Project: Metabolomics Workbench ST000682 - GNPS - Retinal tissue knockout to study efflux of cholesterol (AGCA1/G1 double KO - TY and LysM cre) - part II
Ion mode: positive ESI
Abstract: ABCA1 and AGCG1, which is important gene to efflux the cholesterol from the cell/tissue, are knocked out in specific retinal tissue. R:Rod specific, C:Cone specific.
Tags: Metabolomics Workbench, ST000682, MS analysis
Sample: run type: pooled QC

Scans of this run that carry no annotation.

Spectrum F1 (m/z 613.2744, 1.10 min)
mzs: [568.3405, 184.0728, 335.1252, 515.3136, 550.3255, 301.1416]
intensities: [10000, 6250, 1226, 801, 367, 228]

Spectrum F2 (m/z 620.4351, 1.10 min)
mzs: [568.3419, 184.0727, 620.4366, 335.1261, 515.3091, 301.1437, 550.3279, 613.1953, 133.0867]
intensities: [10000, 2603, 2239, 2190, 640, 521, 356, 276, 237]

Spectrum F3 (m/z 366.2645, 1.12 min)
mzs: [88.1125, 335.1248, 299.2603, 301.1406, 300.2597, 317.1129, 366.2663, 281.2393, 335.2587, 245.2231, 263.2302, 335.2321]
intensities: [10000, 5752, 2261, 1726, 1138, 807, 800, 324, 280, 253, 210, 206]

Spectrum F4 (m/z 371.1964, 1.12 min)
mzs: [335.1239, 59.0625, 299.2554, 301.1405, 366.2622, 300.2609, 371.1925, 317.1095, 335.2594, 281.2516, 263.2315, 264.2346, 349.2838, 185.1296, 317.1303, 316.2881, 119.0860, 335.2093, 335.2305, 159.1158, 203.1284, 145.1032]
intensities: [10000, 9751, 3879, 2937, 2384, 1914, 1379, 1209, 793, 659, 587, 528, 506, 487, 482, 482, 473, 421, 421, 324, 309, 261]

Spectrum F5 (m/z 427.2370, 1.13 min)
mzs: [419.1800, 397.1977, 59.0621, 263.1268, 427.2342, 207.1002, 199.1136, 119.0837, 133.0613]
intensities: [10000, 9126, 2043, 1892, 1677, 1214, 292, 270, 235]

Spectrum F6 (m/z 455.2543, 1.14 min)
mzs: [59.0627, 397.2000, 419.1818, 455.2521, 427.2320, 263.1261, 427.2613, 207.0999, 427.3716, 427.3045, 199.1098, 313.1269, 427.1475, 419.2641, 119.0865, 149.0357]
intensities: [10000, 8662, 8530, 4187, 2438, 1639, 952, 703, 402, 397, 282, 265, 247, 245, 226, 201]

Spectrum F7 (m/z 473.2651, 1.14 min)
mzs: [473.2646, 59.0627, 419.1837, 397.2012, 455.2553, 455.1649, 427.2373, 263.1234, 207.0996, 371.2080, 301.1377]
intensities: [10000, 5083, 2329, 2102, 1632, 854, 683, 267, 150, 127, 102]

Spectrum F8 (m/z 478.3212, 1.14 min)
mzs: [478.3203, 473.2627, 419.1846, 397.2005, 455.2589, 473.3443, 455.1635, 427.2328, 434.2628, 200.2350]
intensities: [10000, 7285, 1160, 889, 822, 721, 335, 321, 262, 164]

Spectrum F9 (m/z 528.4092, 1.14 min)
mzs: [478.3219, 473.2638, 528.4063, 419.1858, 455.2558, 397.2030, 434.2599, 387.2751, 511.3827, 473.3440, 455.1641]
intensities: [10000, 3647, 1183, 528, 481, 434, 414, 327, 289, 288, 202]

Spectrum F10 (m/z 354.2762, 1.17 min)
mzs: [274.2739, 335.2778, 88.1123, 352.2312, 195.1225, 337.2232, 256.2652, 352.3120, 59.0530, 352.2576, 271.1582, 352.1607]
intensities: [10000, 2233, 1625, 982, 819, 690, 667, 514, 256, 245, 204, 203]

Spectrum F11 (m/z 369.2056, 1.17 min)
mzs: [274.2731, 335.2831, 369.2096, 354.2737, 337.2202, 119.0856, 352.2460, 354.2486, 352.3030, 309.2258, 337.2753, 59.0619, 337.1859, 133.0638, 289.1654, 256.2693, 219.1394, 271.1578, 305.2918, 352.0984, 159.1165, 187.1121]
intensities: [10000, 2854, 2822, 2517, 2515, 1930, 1214, 1147, 764, 711, 634, 603, 584, 578, 495, 475, 439, 417, 311, 303, 299, 276]

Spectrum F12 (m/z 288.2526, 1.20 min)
mzs: [273.1812, 272.2620, 212.2360, 255.1743, 230.2477, 288.2553, 271.2297, 273.2619, 255.2314, 225.1249, 257.2060, 203.1817, 227.1876, 157.1001, 240.1446, 213.2430, 273.1212, 197.1279, 230.1539, 239.2008, 273.2173, 272.2187]
intensities: [10000, 6631, 5425, 5273, 4990, 3867, 1930, 1857, 1548, 1527, 1379, 980, 889, 875, 816, 779, 731, 680, 671, 608, 569, 567]

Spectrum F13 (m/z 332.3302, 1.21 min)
mzs: [332.3305, 119.0865, 273.1826, 288.2551, 212.2369, 230.2496, 272.2589, 255.1753, 149.0600, 271.2303, 255.2342, 315.2541, 240.1542, 197.1241, 270.2490, 273.1605, 227.1747, 213.2399, 121.1052, 212.1538, 142.0811, 203.1787]
intensities: [10000, 7588, 4988, 4070, 3523, 3428, 3403, 3008, 2289, 2137, 1313, 1210, 1205, 1129, 1124, 859, 744, 686, 629, 578, 545, 521]

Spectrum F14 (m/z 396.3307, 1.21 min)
mzs: [383.3320, 332.3313, 379.3062, 301.1421, 272.2622, 249.1112, 396.3306, 255.1739, 239.1505, 273.1889, 212.2363, 230.2487, 273.1669, 133.0853, 133.0659, 271.2263, 273.2577, 288.2667, 315.2469, 270.2421, 383.1933, 383.2849]
intensities: [10000, 6138, 3132, 2744, 1641, 1359, 1285, 1226, 1223, 1141, 1104, 1100, 1031, 934, 874, 731, 634, 622, 602, 580, 577, 550]

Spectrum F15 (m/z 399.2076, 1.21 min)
mzs: [299.1607, 383.3309, 199.0720, 379.3058, 332.3336, 399.2081, 301.1385, 396.3279, 265.1295, 135.0795, 273.1830, 57.0720, 119.0850, 143.0104, 230.2497, 212.2369, 59.0626, 383.1930, 396.2644, 272.2612, 133.0674, 136.0836]
intensities: [10000, 7808, 7639, 4636, 3938, 3641, 2904, 2834, 1555, 1410, 1227, 1193, 1170, 1165, 1095, 1053, 1044, 1043, 983, 974, 815, 809]

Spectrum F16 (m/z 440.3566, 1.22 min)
mzs: [399.2499, 299.1608, 199.0726, 383.3308, 423.3287, 440.3583, 379.3015, 332.3286, 396.3337, 399.3088, 273.1746, 265.1336, 288.2602, 133.0854, 301.1358, 338.9701, 135.0803, 399.3506, 239.1491, 383.1891, 133.0645, 332.3456]
intensities: [10000, 3223, 2352, 1377, 992, 883, 845, 822, 510, 471, 429, 370, 321, 311, 289, 229, 221, 219, 212, 208, 207, 207]

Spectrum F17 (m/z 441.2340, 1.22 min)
mzs: [399.2515, 299.1618, 383.3281, 199.0720, 423.3321, 399.2053, 59.0636, 441.2353, 133.0854, 396.3334, 332.3305, 119.0841, 379.2883, 301.1400, 399.3106, 379.3104, 383.2044, 273.1429, 325.2238, 399.3334, 283.1855, 299.2644]
intensities: [10000, 3738, 1753, 1748, 1508, 1418, 1332, 1009, 662, 632, 631, 583, 521, 469, 456, 455, 391, 377, 377, 352, 331, 296]

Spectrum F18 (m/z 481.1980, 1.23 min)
mzs: [448.3407, 456.2864, 481.1993, 399.2446, 156.1388, 448.2351, 383.3313, 456.1598, 299.1623, 440.3546, 423.3362, 399.2066]
intensities: [10000, 2659, 2177, 682, 660, 290, 284, 270, 263, 228, 224, 218]

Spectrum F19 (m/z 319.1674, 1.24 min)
mzs: [133.0632, 249.1118, 143.0809, 249.1632, 234.1416, 249.1828, 250.9827, 128.0639, 59.0650, 149.1304, 249.2094, 151.0736, 81.0068, 138.1022, 123.0829, 221.1348, 220.1264]
intensities: [10000, 2191, 1046, 993, 749, 552, 443, 396, 349, 341, 331, 258, 252, 246, 233, 208, 208]

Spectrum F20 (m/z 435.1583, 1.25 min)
mzs: [435.1575, 319.1650, 357.2577, 327.0809, 191.1151, 327.2498, 357.1911, 206.1439, 393.1148, 357.2845, 133.0635, 159.1130, 59.0620, 119.0881, 327.0078, 418.1681, 319.3084, 291.2703, 251.0476, 322.2654, 295.2251, 135.0835]
intensities: [10000, 4966, 4116, 2617, 2313, 1956, 1947, 1920, 1693, 1637, 1523, 1039, 938, 876, 851, 843, 842, 804, 746, 740, 708, 684]

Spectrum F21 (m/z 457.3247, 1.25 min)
mzs: [435.1588, 435.1203, 59.0624, 161.1326, 191.1155, 319.1677, 357.2568, 327.0774, 206.1432, 135.0784, 435.3352, 435.3044, 357.2764, 393.1049, 119.0837, 418.2258, 327.2622, 133.0993, 156.1368, 435.2428, 327.1831, 327.2125]
intensities: [10000, 7729, 6094, 3374, 3313, 2908, 2690, 2413, 2168, 1621, 1567, 1448, 1406, 1241, 1147, 1024, 997, 937, 889, 836, 815, 815]

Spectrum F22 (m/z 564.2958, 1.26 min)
mzs: [548.2687, 542.4240, 133.0650, 413.1960, 542.3332, 525.1768, 471.2674, 564.3020, 505.2314, 371.2288, 415.2095, 547.2710, 279.1239, 503.1828, 119.0850, 525.4007, 488.3623, 548.3417, 457.2817, 488.2952, 435.1684, 407.2518]
intensities: [10000, 9067, 6694, 5415, 3691, 2969, 2959, 2900, 2856, 2832, 2764, 2759, 1736, 1625, 1595, 1443, 1379, 1243, 1229, 1035, 1017, 968]

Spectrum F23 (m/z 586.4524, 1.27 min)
mzs: [568.3386, 184.0722, 586.4501, 415.2526, 548.2794, 542.4232, 550.3296, 133.0845, 413.1974, 569.4319, 564.2855, 505.2350, 503.1841, 471.2782]
intensities: [10000, 3625, 3311, 698, 689, 558, 550, 425, 359, 311, 254, 254, 240, 203]

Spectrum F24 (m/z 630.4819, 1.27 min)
mzs: [568.3359, 586.4483, 630.4766, 184.0711, 415.2576, 459.2813, 542.4308, 133.0858, 550.3381, 177.1089, 586.2245, 503.1823, 569.4209, 413.1879, 371.2252, 548.2910, 564.3905, 613.4692]
intensities: [10000, 5034, 3972, 1610, 1217, 719, 688, 679, 617, 490, 461, 299, 267, 244, 218, 211, 211, 210]

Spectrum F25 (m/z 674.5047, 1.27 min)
mzs: [568.3355, 630.4755, 586.4501, 674.5050, 415.2529, 459.2802, 184.0729, 133.0859, 548.2785, 613.4708, 613.4400, 542.4202, 177.1083, 564.2512, 471.2705, 586.2412, 569.4257, 586.3658, 657.4775, 279.1214, 550.3231, 503.2982]
intensities: [10000, 8169, 5620, 3826, 1255, 1197, 1163, 855, 660, 653, 532, 526, 487, 428, 407, 403, 387, 385, 367, 364, 348, 316]

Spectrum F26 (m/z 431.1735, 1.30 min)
mzs: [371.1990, 431.1750, 159.0201, 215.0840, 375.1128, 223.0519, 309.2081, 147.1158, 319.0518, 335.1772, 279.1144, 243.0200]
intensities: [10000, 6089, 2083, 963, 798, 484, 368, 351, 268, 254, 246, 241]

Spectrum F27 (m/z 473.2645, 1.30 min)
mzs: [473.2635, 59.0626, 431.1721, 371.1968, 449.1857, 449.3464, 432.1829, 456.2456, 243.0162, 375.1116, 223.0517, 119.0855, 319.0528, 279.1126, 120.0897, 417.1590, 431.2597, 215.0842, 376.1172, 165.0300, 159.0189, 309.2028]
intensities: [10000, 5586, 4700, 3772, 2031, 1680, 974, 762, 695, 605, 460, 342, 302, 250, 248, 228, 217, 205, 191, 188, 166, 166]

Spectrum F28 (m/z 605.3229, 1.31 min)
mzs: [526.2926, 385.2738, 605.3214, 501.2956, 473.2629, 498.3939, 508.2840, 59.0622, 431.1739, 371.2032, 449.1846, 498.4186, 354.2817, 481.3704, 432.1737, 327.2003, 449.3534, 526.3545, 456.2530, 526.4053, 327.2123]
intensities: [10000, 9819, 3354, 2966, 1989, 914, 818, 814, 608, 410, 377, 351, 283, 272, 260, 259, 242, 241, 226, 215, 202]

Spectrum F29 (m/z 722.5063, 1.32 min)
mzs: [722.5061, 385.2726, 526.2960, 605.3214, 473.2663, 501.2981, 705.4739, 498.4039, 508.2867, 133.0867, 431.1760, 291.2246, 327.1971, 498.3322, 432.1872, 227.1957, 247.2052, 354.2843, 177.1158, 481.3846, 335.2511, 131.0709]
intensities: [10000, 6812, 6392, 3442, 1772, 1678, 1121, 920, 677, 514, 507, 287, 268, 246, 221, 216, 206, 198, 192, 190, 187, 168]

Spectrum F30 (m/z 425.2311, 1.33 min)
mzs: [133.0642, 384.3326, 271.1527, 367.2672, 291.1545, 302.1529, 384.2880, 135.0826, 384.3602, 233.1714, 141.0906, 59.0632, 384.3059, 271.2130, 249.1134, 134.0677, 233.1148, 175.1409, 179.1736, 177.1223, 231.0990, 157.1045]
intensities: [10000, 3525, 2347, 1884, 1385, 1334, 1282, 1095, 1051, 955, 811, 743, 668, 656, 628, 592, 521, 489, 457, 454, 432, 428]

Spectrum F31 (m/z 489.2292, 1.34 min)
mzs: [465.2249, 59.0631, 489.2263, 405.1664, 119.0857, 384.3286, 416.2154, 472.2763, 367.2706, 120.0873, 425.2302, 425.3044, 133.0647, 425.1589, 465.2847, 448.1864, 135.0804, 425.3465, 271.1416, 291.1576, 384.2443, 367.2320]
intensities: [10000, 6050, 5312, 4321, 2104, 1772, 1671, 1547, 1071, 875, 789, 789, 712, 659, 646, 607, 557, 534, 469, 461, 447, 350]

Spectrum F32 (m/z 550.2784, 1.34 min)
mzs: [465.2254, 530.2324, 489.2264, 530.3323, 405.1697, 119.0859, 530.2849, 389.2661, 489.3012, 533.2609, 416.2162, 533.2407, 472.2850, 384.3297, 448.1726, 489.3948, 489.3550, 367.2661, 291.1597, 393.0787, 425.2700, 465.2744]
intensities: [10000, 9199, 7832, 7471, 5664, 4841, 4238, 4236, 2637, 2573, 2419, 1798, 1558, 1494, 1428, 1110, 908, 856, 778, 723, 659, 590]

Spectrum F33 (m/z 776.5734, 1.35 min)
mzs: [732.5477, 776.5721, 547.3293, 591.3572, 133.0856, 413.2688, 177.1115, 554.2821]
intensities: [10000, 8657, 1951, 1003, 591, 452, 432, 324]

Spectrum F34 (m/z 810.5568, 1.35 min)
mzs: [776.5730, 732.5465, 591.3578, 810.5563, 547.3348, 177.1111, 133.0862]
intensities: [10000, 6240, 1366, 1127, 966, 291, 256]

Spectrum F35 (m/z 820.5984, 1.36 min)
mzs: [820.5999, 776.5741, 732.5450, 810.5588, 591.3605, 635.3882, 547.3304, 133.0869, 177.1114]
intensities: [10000, 8433, 4915, 1611, 916, 812, 761, 500, 424]

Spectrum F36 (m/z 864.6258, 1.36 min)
mzs: [820.6005, 864.6266, 776.5723, 732.5419, 635.3842, 810.5547, 591.3576, 679.4061, 133.0864, 547.3325, 177.1111, 810.5945]
intensities: [10000, 6587, 5151, 3792, 1226, 635, 608, 423, 404, 390, 365, 208]

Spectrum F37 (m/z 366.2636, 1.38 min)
mzs: [88.1127, 332.3300, 301.1418, 240.2693, 195.1217, 337.2018, 337.2271, 279.1021, 337.2441]
intensities: [10000, 6890, 4661, 688, 470, 314, 295, 232, 213]

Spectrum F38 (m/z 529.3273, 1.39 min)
mzs: [184.0728, 496.3408, 454.3722, 529.3237, 454.1727, 332.3313, 301.1446, 283.1768, 59.0627, 437.3465, 366.2630, 337.2199, 478.3279, 366.3017, 125.0007, 240.2706, 455.1664, 496.2838]
intensities: [10000, 7588, 2878, 2563, 1996, 1968, 1848, 1676, 1366, 1192, 608, 448, 371, 341, 330, 232, 211, 206]

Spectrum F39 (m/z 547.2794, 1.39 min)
mzs: [529.3724, 547.2804, 496.3430, 184.0725, 59.0626, 529.3209, 403.2319, 454.3715, 530.3814, 291.2327, 301.1426, 454.1608, 133.0873, 332.3283, 119.0852, 283.1711, 247.2067, 165.0917, 177.1133, 437.3474, 404.2333, 529.1697]
intensities: [10000, 8522, 7252, 5443, 3741, 2739, 2439, 2392, 2221, 2190, 1783, 1749, 1578, 1557, 1244, 1157, 1024, 917, 917, 852, 796, 677]

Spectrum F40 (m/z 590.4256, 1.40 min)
mzs: [590.4266, 546.3959, 547.3954, 529.3660, 547.2776, 573.4008, 496.3386, 291.2295, 133.0852, 530.3724, 184.0740, 247.2045, 177.1108, 403.2341, 447.2589, 335.2587, 454.3752, 165.0891, 454.1728, 332.3265, 404.2405, 119.0860]
intensities: [10000, 6440, 3032, 2573, 1968, 1914, 1428, 884, 866, 622, 596, 539, 509, 483, 429, 423, 322, 307, 245, 239, 187, 166]

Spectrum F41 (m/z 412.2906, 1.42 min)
mzs: [400.3398, 410.3494, 239.1493, 393.3178, 341.2643, 349.2694, 412.2930, 303.1833, 410.2736, 133.0856, 59.0635, 395.2635, 349.2410]
intensities: [10000, 1417, 1221, 955, 529, 437, 414, 370, 341, 284, 275, 250, 204]

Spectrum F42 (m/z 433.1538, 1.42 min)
mzs: [400.3401, 416.2150, 119.0856, 120.0884, 135.0795, 410.3464, 136.0833, 239.1481, 393.3276, 412.3005, 281.1403, 395.2586, 282.1428, 410.2594, 412.3934, 395.3123, 304.1844, 129.0540, 368.1803, 349.2275, 341.2668, 412.2181]
intensities: [10000, 4080, 3359, 2393, 1637, 1472, 1127, 784, 756, 742, 424, 405, 349, 317, 299, 292, 252, 240, 239, 233, 227, 218]

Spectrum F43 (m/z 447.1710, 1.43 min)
mzs: [400.3414, 416.2119, 447.1676, 410.3443, 433.1572, 433.1820, 345.2030, 433.2214, 285.1744, 393.3182, 135.0777, 412.2678, 303.1784, 136.0832, 395.2827, 433.2536, 395.2670, 412.2991, 282.1441, 281.1380, 119.0869, 391.1002]
intensities: [10000, 6934, 6118, 1711, 1621, 1562, 1489, 1405, 1145, 917, 831, 749, 681, 656, 654, 653, 615, 613, 594, 558, 555, 509]

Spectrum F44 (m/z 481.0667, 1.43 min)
mzs: [447.1702, 400.3430, 416.2139, 303.1848, 433.1656, 285.1732, 481.0596, 239.1490, 393.3220, 433.2533, 447.3436, 433.1907, 412.2859, 391.1083, 282.1365, 223.0523, 147.1171, 447.2975, 410.3571, 395.2539, 349.2781, 206.1431]
intensities: [10000, 8472, 6768, 3792, 3491, 1860, 1663, 1600, 1488, 1429, 1307, 1052, 1046, 984, 981, 941, 925, 872, 854, 853, 802, 715]

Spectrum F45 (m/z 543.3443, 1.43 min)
mzs: [502.3732, 485.3437, 400.3396, 543.3463, 502.2503, 447.1660, 502.3122, 416.2164, 359.2019, 485.2859, 219.1750, 433.1762, 189.1639, 59.0637, 247.2079, 177.1122, 165.0938, 395.2487, 303.1838, 133.0864, 291.2267, 335.2546]
intensities: [10000, 5103, 3342, 3213, 2878, 2593, 2090, 2047, 1996, 1805, 1030, 1005, 969, 898, 800, 786, 754, 752, 670, 667, 650, 630]

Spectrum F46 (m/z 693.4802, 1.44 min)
mzs: [644.4930, 459.2776, 693.4719, 547.2650, 177.1121, 133.0849]
intensities: [10000, 2429, 2427, 383, 331, 321]

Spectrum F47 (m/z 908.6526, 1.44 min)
mzs: [644.4932, 693.4708, 459.2790, 908.6561, 627.4702, 547.2696]
intensities: [10000, 5952, 1920, 1421, 330, 319]

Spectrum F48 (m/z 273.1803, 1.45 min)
mzs: [273.1784, 133.0640, 189.1246, 256.2350, 59.0618, 231.1294, 143.0668, 69.0716, 145.1057, 130.0754, 62.0611, 172.1095, 133.0875, 123.0804, 119.0798]
intensities: [10000, 4192, 2988, 1504, 750, 439, 346, 270, 261, 247, 228, 190, 167, 160, 158]

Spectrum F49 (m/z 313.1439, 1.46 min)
mzs: [149.0221, 273.1804, 91.0553, 205.0878, 189.1277, 133.0680, 313.1396, 256.2622, 159.1204, 295.2659, 295.0307, 133.0589, 121.0256, 272.3024, 57.0701, 181.0818]
intensities: [10000, 9395, 6421, 2253, 2192, 928, 811, 374, 305, 277, 277, 269, 266, 266, 244, 217]

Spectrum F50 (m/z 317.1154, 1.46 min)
mzs: [149.0229, 273.1786, 317.1182, 205.0881, 189.1244, 313.1444, 313.2178, 157.0944, 295.2712, 313.1659, 133.0618, 296.1965, 313.2515, 295.2271, 256.2588, 273.2422, 313.2880, 299.1835, 273.2078, 256.2249, 59.0649, 197.1514]
intensities: [10000, 7729, 3386, 2625, 1595, 1553, 1527, 1321, 707, 682, 593, 531, 455, 442, 411, 382, 364, 356, 340, 329, 296, 289]

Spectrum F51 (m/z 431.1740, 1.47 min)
mzs: [358.3684, 431.1743, 377.1723, 375.1121, 375.1654, 223.0517, 292.9884, 159.1157, 335.1766, 157.1009, 147.1135, 377.2709, 319.0477, 173.0584, 225.0892, 243.0178, 273.1813, 358.3242, 270.3177, 341.0889, 313.1523, 271.2103]
intensities: [10000, 6958, 4780, 745, 724, 536, 522, 468, 464, 379, 378, 367, 357, 338, 334, 326, 293, 290, 284, 271, 253, 241]

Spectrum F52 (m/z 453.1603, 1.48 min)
mzs: [437.1921, 431.1730, 358.3706, 453.1615, 377.1720, 375.1110, 395.1479, 303.1203, 335.1805]
intensities: [10000, 2573, 2194, 2125, 1292, 299, 291, 229, 202]

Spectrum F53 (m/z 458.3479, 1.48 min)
mzs: [437.1921, 453.1672, 458.3489, 441.3230, 431.1767, 358.3726, 315.1794, 441.2282, 377.1732, 121.0660, 377.1161, 133.0852, 119.0849, 165.0916, 375.1107, 375.2064, 209.1171, 291.2369]
intensities: [10000, 2998, 2363, 2026, 1918, 1547, 1309, 637, 570, 443, 440, 413, 379, 374, 332, 248, 221, 211]

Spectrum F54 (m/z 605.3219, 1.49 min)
mzs: [600.4698, 415.2534, 605.3223, 133.0843, 583.4376, 177.1121, 59.0627, 489.2249]
intensities: [10000, 3398, 1041, 484, 396, 372, 289, 273]

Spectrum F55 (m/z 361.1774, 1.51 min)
mzs: [314.3413, 361.1811, 303.1878, 285.1691, 297.2431, 327.0793, 327.2398, 133.0658, 189.1269, 150.0253, 273.1785, 163.0751, 281.1669, 164.0783, 233.0363, 314.2747, 149.0215, 279.2314, 151.0298, 327.1800, 206.0918, 295.2215]
intensities: [10000, 3750, 1536, 1300, 1082, 1031, 926, 891, 600, 486, 450, 352, 352, 340, 338, 337, 295, 289, 288, 260, 224, 206]

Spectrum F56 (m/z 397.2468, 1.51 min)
mzs: [314.3420, 361.1785, 59.0629, 133.0639, 303.1819, 189.1238, 327.0768, 327.2501, 297.2422, 285.1789, 135.0784, 361.2731, 279.2304, 164.0766, 119.0858, 163.0732, 361.3825, 189.1494, 207.1022, 327.2870, 279.2446, 263.1251]
intensities: [10000, 6724, 2744, 2006, 1886, 1137, 1097, 1036, 1027, 811, 707, 645, 585, 566, 518, 511, 427, 412, 363, 348, 340, 337]

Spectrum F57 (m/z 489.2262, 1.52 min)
mzs: [361.1782, 314.3400, 185.0807, 403.3963, 489.2278, 397.2536, 259.1536, 397.1980, 416.2203, 119.0851, 403.2418, 157.0125, 129.0172, 105.0728, 139.0023, 59.0621, 303.1867, 217.0392, 329.1598, 327.2478, 285.1732, 327.0813]
intensities: [10000, 8501, 4619, 3970, 3821, 3271, 2683, 2551, 2362, 2251, 2220, 2219, 2047, 1785, 1765, 1495, 1486, 1481, 1477, 1465, 1404, 1338]

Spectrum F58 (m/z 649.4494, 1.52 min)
mzs: [556.4434, 371.2275, 649.4504, 539.4153, 177.1116, 133.0859, 522.3594]
intensities: [10000, 4268, 3928, 599, 472, 455, 385]

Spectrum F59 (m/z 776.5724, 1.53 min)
mzs: [732.5497, 776.5759, 649.4465, 547.3316, 556.4392, 133.0867, 177.1124, 591.3564, 371.2279, 715.5253]
intensities: [10000, 3835, 2238, 1816, 1753, 390, 373, 329, 289, 250]

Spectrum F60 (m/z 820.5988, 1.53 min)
mzs: [732.5514, 776.5695, 820.6014, 649.4485, 547.3299, 556.4436, 591.3604, 133.0882, 177.1118, 371.2209]
intensities: [10000, 7275, 1688, 1666, 1582, 1559, 743, 278, 266, 203]

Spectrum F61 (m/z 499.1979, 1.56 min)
mzs: [496.3399, 184.0733, 499.1987, 478.3317, 457.1451, 313.2747]
intensities: [10000, 2871, 1631, 980, 215, 211]

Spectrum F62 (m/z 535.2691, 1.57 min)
mzs: [512.4167, 518.3185, 327.2029, 459.2489, 518.3760, 535.2669, 59.0630, 496.3441, 495.3954, 381.2980, 159.0639, 313.2776, 499.1983, 441.3264, 146.9816, 177.1129]
intensities: [10000, 7446, 3708, 2998, 2639, 2607, 1573, 1089, 837, 792, 454, 387, 338, 292, 226, 210]

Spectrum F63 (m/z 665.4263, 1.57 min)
mzs: [561.3964, 665.4165, 512.4185, 518.3217, 535.2736, 518.3721, 459.2453, 327.2000, 561.3126, 561.2803, 496.3384, 535.4163, 283.2253, 535.3263]
intensities: [10000, 3286, 2812, 1335, 1232, 828, 659, 648, 629, 435, 376, 369, 291, 204]
